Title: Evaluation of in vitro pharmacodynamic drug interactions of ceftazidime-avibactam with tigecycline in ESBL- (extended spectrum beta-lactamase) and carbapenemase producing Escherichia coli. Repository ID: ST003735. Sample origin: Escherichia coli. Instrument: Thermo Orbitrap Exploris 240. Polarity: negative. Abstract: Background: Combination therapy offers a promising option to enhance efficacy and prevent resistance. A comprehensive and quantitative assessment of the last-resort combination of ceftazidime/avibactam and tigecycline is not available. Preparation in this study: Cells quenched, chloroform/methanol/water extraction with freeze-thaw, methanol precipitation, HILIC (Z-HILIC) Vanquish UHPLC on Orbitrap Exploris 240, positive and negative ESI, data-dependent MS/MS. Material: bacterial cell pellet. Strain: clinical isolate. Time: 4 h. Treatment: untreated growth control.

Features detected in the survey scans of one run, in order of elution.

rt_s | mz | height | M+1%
452 | 212.9288 | 9.0e4 | -
452 | 216.9651 | 8.1e4 | -
452 | 222.0636 | 8.5e5 | -
452 | 315.9565 | 4.0e5 | -
452 | 197.9581 | 3.9e5 | -
452 | 260.0194 | 3.5e5 | -
452 | 321.9508 | 3.1e5 | -
452 | 329.1529 | 2.2e5 | -
452 | 96.9222 | 2.0e5 | -
452 | 262.0166 | 1.4e5 | -
452 | 231.0720 | 1.4e5 | -
452 | 175.0014 | 1.4e5 | -
452 | 431.1274 | 1.4e5 | -
452 | 236.1056 | 1.2e5 | -
452 | 368.0385 | 1.1e5 | -
452 | 287.9117 | 1.1e5 | -
452 | 306.0767 | 1.0e5 | -
453 | 61.0184 | 1.2e6 | -
453 | 314.9580 | 8.7e5 | -
453 | 254.9388 | 2.2e5 | -
453 | 323.9485 | 1.9e5 | -
453 | 200.9514 | 1.0e5 | -
453 | 411.1371 | 9.1e4 | -
453 | 378.0188 | 8.1e4 | -
454 | 94.9252 | 9.7e5 | -
454 | 133.0523 | 9.3e5 | -
454 | 232.9248 | 5.9e5 | -
454 | 280.0097 | 5.2e5 | 13
454 | 229.0832 | 4.7e5 | 10
454 | 313.9601 | 4.3e5 | -
454 | 220.9712 | 3.9e5 | -
454 | 154.9476 | 2.4e5 | -
454 | 313.9086 | 2.3e5 | -
454 | 169.0604 | 1.6e5 | -
454 | 251.9454 | 1.5e5 | -
454 | 222.9682 | 1.4e5 | -
454 | 129.0389 | 1.2e5 | -
454 | 154.0607 | 1.0e5 | -
454 | 310.9023 | 1.0e5 | -
454 | 264.0642 | 8.4e4 | -
454 | 270.8985 | 8.3e4 | -
454 | 92.9281 | 1.6e6 | -
454 | 60.0175 | 1.4e6 | -
454 | 134.8949 | 1.3e6 | -
454 | 199.0458 | 2.9e5 | -
454 | 233.9244 | 1.0e5 | -
454 | 145.0508 | 1.0e5 | -
454 | 236.9282 | 8.9e4 | -
454 | 292.9461 | 8.8e4 | -
454 | 188.0913 | 8.6e4 | -
455 | 333.9160 | 8.3e4 | -
455 | 117.0195 | 9.4e5 | 6
455 | 89.0245 | 8.0e5 | -
455 | 83.0252 | 4.6e5 | -
455 | 187.0977 | 8.4e4 | -
456 | 275.9354 | 1.6e5 | -
456 | 259.9208 | 1.4e5 | -
456 | 204.0879 | 9.6e4 | -
457 | 131.0351 | 9.5e4 | -
457 | 159.8454 | 8.0e5 | -
458 | 286.9121 | 6.9e5 | -
458 | 336.8988 | 2.2e5 | -
458 | 364.8898 | 1.1e5 | -
458 | 144.8699 | 9.0e4 | -
459 | 132.8680 | 1.8e6 | -
459 | 128.8923 | 1.6e6 | -
459 | 152.9368 | 2.1e5 | -
459 | 154.9339 | 1.7e5 | -
459 | 211.9315 | 9.1e4 | -
459 | 166.8368 | 7.8e5 | -
459 | 224.0405 | 2.4e5 | -
460 | 170.0920 | 5.5e5 | 7
460 | 217.0199 | 1.2e5 | -
460 | 141.0171 | 9.1e5 | -
460 | 156.0435 | 6.4e5 | -
460 | 158.0405 | 2.2e5 | -
460 | 302.0178 | 8.9e4 | -
461 | 166.8352 | 1.2e6 | -
461 | 136.8918 | 4.9e5 | -
461 | 194.9060 | 3.3e5 | -
461 | 189.8615 | 2.1e5 | -
461 | 62.0215 | 8.0e4 | -
462 | 173.8313 | 1.1e6 | -
462 | 185.9279 | 2.0e5 | -
462 | 174.8396 | 1.8e5 | -
462 | 240.9697 | 1.7e5 | -
462 | 176.9812 | 1.6e5 | -
462 | 191.8586 | 1.3e5 | -
462 | 146.0460 | 1.3e5 | -
462 | 223.7985 | 1.0e5 | -
462 | 137.8920 | 8.0e4 | -
462 | 257.8193 | 1.8e6 | -
462 | 259.8162 | 6.3e5 | -
462 | 219.8455 | 2.8e5 | -
462 | 123.9022 | 2.6e5 | -
462 | 234.9759 | 1.6e5 | -
462 | 221.8425 | 1.6e5 | -
462 | 261.8925 | 1.6e5 | -
462 | 256.8220 | 1.2e5 | -
462 | 299.8662 | 1.2e5 | -
462 | 125.9005 | 1.2e5 | -
462 | 253.8269 | 1.1e5 | -
462 | 198.8086 | 1.0e5 | -
462 | 261.8133 | 8.8e4 | -
463 | 255.8222 | 1.7e6 | -
463 | 134.8651 | 1.3e6 | -
463 | 141.0171 | 1.1e6 | 7
463 | 156.9911 | 3.5e5 | -
463 | 186.9248 | 2.5e5 | -
463 | 263.8894 | 1.3e5 | -
463 | 258.8191 | 1.1e5 | -
463 | 297.8692 | 1.0e5 | -
463 | 221.8006 | 9.4e4 | -
463 | 244.9653 | 9.0e4 | -
463 | 160.9062 | 8.8e4 | -
463 | 174.8611 | 8.0e4 | -
464 | 134.8948 | 1.5e6 | -
464 | 201.0256 | 8.9e5 | 12
464 | 158.9091 | 3.4e5 | -
464 | 135.8950 | 2.1e5 | -
464 | 179.9557 | 1.6e5 | -
464 | 242.9666 | 9.7e4 | -
464 | 176.8367 | 8.1e4 | -
464 | 61.0181 | 1.9e6 | -
464 | 173.8314 | 8.8e5 | -
464 | 134.8663 | 6.1e5 | -
464 | 217.0032 | 3.4e5 | -
464 | 206.9746 | 9.6e4 | -
464 | 127.0014 | 8.2e4 | -
465 | 159.9057 | 7.9e5 | -
465 | 172.8424 | 1.8e5 | -
465 | 161.9029 | 9.1e4 | -
465 | 125.8992 | 8.2e4 | -
465 | 181.9529 | 8.0e4 | -
465 | 235.9738 | 1.4e5 | -
466 | 192.9587 | 8.9e4 | -
467 | 61.0181 | 1.6e6 | -
467 | 134.8949 | 1.0e6 | -
468 | 128.8923 | 1.6e6 | -
468 | 258.9211 | 3.6e5 | -
468 | 131.8902 | 1.7e5 | -
468 | 158.9393 | 1.2e5 | -
469 | 276.9317 | 3.0e5 | -
470 | 117.0195 | 1.8e6 | -
470 | 198.9545 | 7.1e5 | -
470 | 112.9857 | 4.1e5 | -
470 | 133.0522 | 2.1e5 | -
470 | 197.9581 | 1.8e5 | -
472 | 70.9462 | 1.4e5 | -
472 | 72.9432 | 9.9e4 | -
472 | 133.0522 | 1.8e5 | -
473 | 128.0355 | 1.1e6 | -
473 | 145.0508 | 3.0e5 | 7
473 | 159.0665 | 1.9e5 | -
474 | 75.0088 | 6.0e5 | -
474 | 73.0296 | 5.2e5 | -
474 | 173.0821 | 2.6e5 | 10
474 | 99.0089 | 8.7e4 | -
474 | 112.9857 | 5.9e5 | -
474 | 187.0978 | 2.7e5 | 10
474 | 112.9994 | 1.1e5 | -
474 | 201.1134 | 9.6e4 | -
475 | 128.0355 | 1.0e6 | 6
475 | 131.0351 | 2.6e5 | 9
475 | 116.0355 | 2.6e5 | -
475 | 88.0041 | 1.7e5 | -
475 | 257.9249 | 9.6e4 | -
475 | 83.0252 | 7.7e5 | -
475 | 275.9354 | 8.3e4 | -
476 | 75.0088 | 5.7e5 | -
476 | 172.8323 | 3.1e5 | -
476 | 102.0198 | 9.5e4 | -
477 | 330.9192 | 7.1e5 | 27
477 | 329.9229 | 1.9e5 | -
477 | 61.0184 | 1.3e6 | -
477 | 276.9780 | 2.6e5 | -
477 | 185.0505 | 1.1e5 | -
478 | 195.8110 | 2.0e6 | -
478 | 134.8948 | 1.4e6 | -
478 | 208.9348 | 1.1e6 | -
478 | 159.9057 | 6.4e5 | -
478 | 210.9318 | 4.8e5 | -
478 | 98.0249 | 1.4e5 | -
478 | 209.9344 | 1.0e5 | 18
478 | 146.0461 | 8.7e4 | -
478 | 178.9784 | 7.9e4 | -
479 | 61.0182 | 1.6e6 | -
479 | 92.9281 | 1.1e6 | -
479 | 94.9252 | 7.1e5 | -
479 | 194.9060 | 3.5e5 | -
479 | 129.0559 | 1.5e5 | -
479 | 171.1029 | 1.2e5 | -
479 | 117.0195 | 1.4e6 | -
479 | 166.8351 | 9.4e5 | -
479 | 167.8346 | 6.9e5 | -
479 | 166.8368 | 5.4e5 | -
479 | 158.8469 | 4.2e5 | -
479 | 169.8339 | 2.3e5 | -
479 | 297.2437 | 1.5e5 | 23
479 | 178.8233 | 1.5e5 | -
479 | 179.9558 | 1.4e5 | -
479 | 213.8799 | 1.0e5 | -
479 | 187.0725 | 9.1e4 | -
479 | 161.9029 | 8.3e4 | -
480 | 176.8263 | 1.2e6 | -
480 | 174.8272 | 1.2e6 | -
480 | 186.9249 | 3.5e5 | -
480 | 219.8455 | 3.4e5 | -
480 | 175.8285 | 2.8e5 | -
480 | 269.2124 | 2.7e5 | -
480 | 221.8426 | 2.5e5 | -
480 | 253.8269 | 1.8e5 | -
480 | 206.9746 | 1.6e5 | -
480 | 202.0264 | 1.2e5 | -
480 | 61.9873 | 8.1e4 | -
480 | 61.0182 | 1.8e6 | -
480 | 259.8163 | 1.0e6 | -
480 | 153.8688 | 7.7e5 | -
480 | 136.8634 | 6.1e5 | -
480 | 108.9021 | 5.8e5 | -
480 | 155.8658 | 5.3e5 | -
480 | 110.8991 | 3.6e5 | -
480 | 167.8369 | 3.1e5 | -
480 | 223.7984 | 2.5e5 | -
480 | 258.8190 | 2.2e5 | -
480 | 87.0089 | 2.2e5 | -
480 | 221.8007 | 1.9e5 | 29
480 | 256.8220 | 1.9e5 | -
480 | 189.8582 | 1.5e5 | -
480 | 196.8116 | 1.4e5 | -
480 | 119.9471 | 1.4e5 | -
480 | 225.7961 | 1.3e5 | -
480 | 125.9005 | 1.3e5 | -
480 | 261.8133 | 1.3e5 | -
480 | 171.8320 | 1.2e5 | -
480 | 316.7230 | 1.1e5 | -
480 | 334.6945 | 1.1e5 | -
480 | 210.9463 | 1.0e5 | -
480 | 227.2019 | 8.8e4 | -
480 | 260.8161 | 8.7e4 | -
481 | 61.0181 | 1.9e6 | -
481 | 201.0257 | 1.1e6 | 6
481 | 123.9022 | 3.8e5 | -
481 | 332.6971 | 1.2e5 | -
481 | 105.9896 | 1.0e5 | -
481 | 135.9211 | 9.4e4 | -
481 | 157.0872 | 8.9e4 | -
481 | 241.2175 | 8.7e4 | -
482 | 146.9662 | 2.7e5 | -
482 | 116.9726 | 2.3e5 | -
482 | 101.0245 | 1.7e5 | -
482 | 102.0562 | 1.4e5 | -
482 | 106.0412 | 1.3e5 | -
482 | 125.8992 | 9.2e4 | -
482 | 94.9655 | 8.9e4 | -
482 | 85.9997 | 8.3e4 | -
482 | 182.9230 | 8.3e4 | -
482 | 89.0245 | 1.4e6 | -
482 | 134.9435 | 3.3e5 | -
482 | 235.9739 | 2.4e5 | -
482 | 242.9667 | 1.5e5 | 15
483 | 61.0181 | 2.1e6 | -
483 | 221.0308 | 2.8e5 | -
483 | 156.9857 | 2.4e5 | -
484 | 240.9698 | 2.6e5 | -
484 | 299.0026 | 2.4e5 | -
484 | 118.9309 | 1.3e5 | -
484 | 156.9977 | 1.2e5 | -
484 | 156.9811 | 8.0e4 | -
485 | 156.9632 | 2.5e5 | -
485 | 143.9787 | 1.5e5 | -
485 | 230.9235 | 1.3e5 | -
485 | 430.8734 | 1.0e5 | -
485 | 314.8851 | 9.1e4 | -
485 | 338.9297 | 1.3e6 | 8
485 | 426.8780 | 7.8e5 | 9
485 | 328.9008 | 7.3e5 | 7
485 | 434.9485 | 5.8e5 | 15
485 | 532.9252 | 2.8e5 | 16
485 | 396.9802 | 1.7e5 | -
485 | 412.8626 | 1.5e5 | -
485 | 720.8079 | 1.5e5 | -
485 | 494.9569 | 1.4e5 | -
485 | 552.8945 | 1.2e5 | -
485 | 722.8062 | 1.1e5 | -
485 | 510.8390 | 9.5e4 | -
485 | 453.8970 | 9.5e4 | -
486 | 646.8758 | 1.3e6 | 17
486 | 436.9068 | 1.2e6 | 10
486 | 534.8835 | 5.9e5 | 16
486 | 744.8527 | 4.2e5 | 18
486 | 524.8546 | 4.0e5 | 15
486 | 240.9524 | 3.7e5 | -
486 | 632.8602 | 3.1e5 | 22
486 | 622.8313 | 2.4e5 | 13
486 | 356.9418 | 1.7e5 | -
486 | 630.9018 | 1.5e5 | -
486 | 730.8370 | 1.3e5 | 31
486 | 842.8292 | 1.3e5 | -
486 | 422.8912 | 9.8e4 | -
486 | 408.9119 | 9.5e4 | -
486 | 844.8276 | 8.1e4 | -
487 | 144.9735 | 4.1e5 | -
487 | 159.9655 | 1.8e5 | -
487 | 650.8720 | 1.1e5 | -
487 | 632.9002 | 1.0e5 | -
487 | 61.0181 | 2.1e6 | -
487 | 336.9714 | 5.4e5 | -
487 | 454.9181 | 1.8e5 | -
487 | 128.9598 | 1.4e5 | -
487 | 324.9139 | 8.7e4 | -
487 | 728.8788 | 8.2e4 | -
488 | 322.9556 | 9.0e4 | -
489 | 156.9944 | 4.1e5 | -
489 | 238.9941 | 2.9e5 | -
490 | 420.9331 | 1.1e5 | -
490 | 61.0182 | 2.0e6 | -
491 | 234.9760 | 2.5e5 | -
491 | 352.2136 | 1.1e5 | 30
491 | 236.9715 | 1.0e5 | -
492 | 221.0309 | 3.6e5 | 8
492 | 179.0384 | 1.4e5 | -
492 | 232.9756 | 9.1e4 | -
492 | 132.8681 | 4.0e5 | -
492 | 158.9957 | 1.6e5 | -
493 | 585.3436 | 1.9e5 | -
494 | 61.9884 | 1.4e6 | -
494 | 217.0032 | 4.4e5 | -
494 | 123.9023 | 4.0e5 | -
495 | 127.0015 | 4.0e5 | -
497 | 61.0182 | 1.8e6 | -
497 | 123.9022 | 4.5e5 | -
497 | 134.0474 | 9.1e4 | -
498 | 89.0245 | 9.4e5 | -
498 | 83.0252 | 6.0e5 | -
498 | 105.9896 | 8.3e4 | -
499 | 132.8680 | 8.5e5 | -
500 | 179.0383 | 9.3e4 | -
500 | 136.8634 | 2.5e5 | -
502 | 162.9401 | 4.0e5 | -
502 | 132.8680 | 1.1e6 | -
503 | 112.9858 | 3.1e5 | -
504 | 180.9238 | 3.2e5 | -
504 | 136.8633 | 2.9e5 | -
504 | 75.0088 | 2.1e5 | -
505 | 123.9022 | 4.2e5 | -
505 | 170.8335 | 2.0e5 | -
505 | 172.8302 | 8.3e4 | -
507 | 61.0182 | 1.9e6 | -
507 | 132.8680 | 1.2e6 | -
507 | 65.0146 | 1.2e5 | -
507 | 182.9218 | 1.2e5 | -
507 | 179.0383 | 7.9e4 | -
509 | 123.9023 | 4.2e5 | -
509 | 223.7986 | 3.1e5 | -
509 | 221.8007 | 2.8e5 | -
509 | 155.8744 | 1.0e5 | -
510 | 89.0245 | 8.4e5 | -
511 | 225.7961 | 1.7e5 | -
512 | 61.0182 | 1.9e6 | -
512 | 132.8681 | 1.0e6 | -
512 | 170.8335 | 3.2e5 | 7
512 | 250.9818 | 8.7e4 | -
514 | 75.0088 | 1.9e5 | -
514 | 179.0384 | 9.7e4 | -
515 | 61.0182 | 1.8e6 | -
516 | 136.8633 | 3.0e5 | -
516 | 123.9022 | 4.3e5 | -
517 | 179.0383 | 1.2e5 | -
517 | 170.8334 | 1.4e6 | 5
518 | 73.0296 | 3.1e5 | -
518 | 155.0020 | 2.9e5 | 3
519 | 123.9023 | 4.8e5 | -
519 | 156.9911 | 2.1e6 | -
519 | 61.0182 | 1.9e6 | -
519 | 208.9348 | 1.2e5 | -
520 | 132.8680 | 1.6e6 | -
520 | 134.8663 | 3.3e5 | -
520 | 127.8975 | 8.3e4 | -
521 | 170.8335 | 1.7e6 | -
521 | 136.8634 | 4.1e5 | -
521 | 85.9997 | 9.8e4 | -
522 | 127.0016 | 2.1e5 | -
523 | 134.8651 | 8.2e5 | -
524 | 61.0182 | 1.9e6 | -
524 | 136.8634 | 4.0e5 | -
524 | 134.8948 | 3.8e5 | -
524 | 125.9005 | 1.9e5 | -
524 | 174.8274 | 1.6e5 | 18
524 | 125.8993 | 1.3e5 | -
524 | 179.0383 | 1.1e5 | -
524 | 170.8334 | 2.1e6 | 5
524 | 168.8365 | 1.3e6 | -
524 | 155.0019 | 2.9e5 | -
524 | 119.9472 | 1.5e5 | -
524 | 167.8369 | 9.7e4 | -
525 | 174.8292 | 3.9e5 | -
525 | 197.8524 | 1.3e5 | 11
525 | 116.9287 | 1.1e5 | -
525 | 136.8918 | 1.1e5 | -
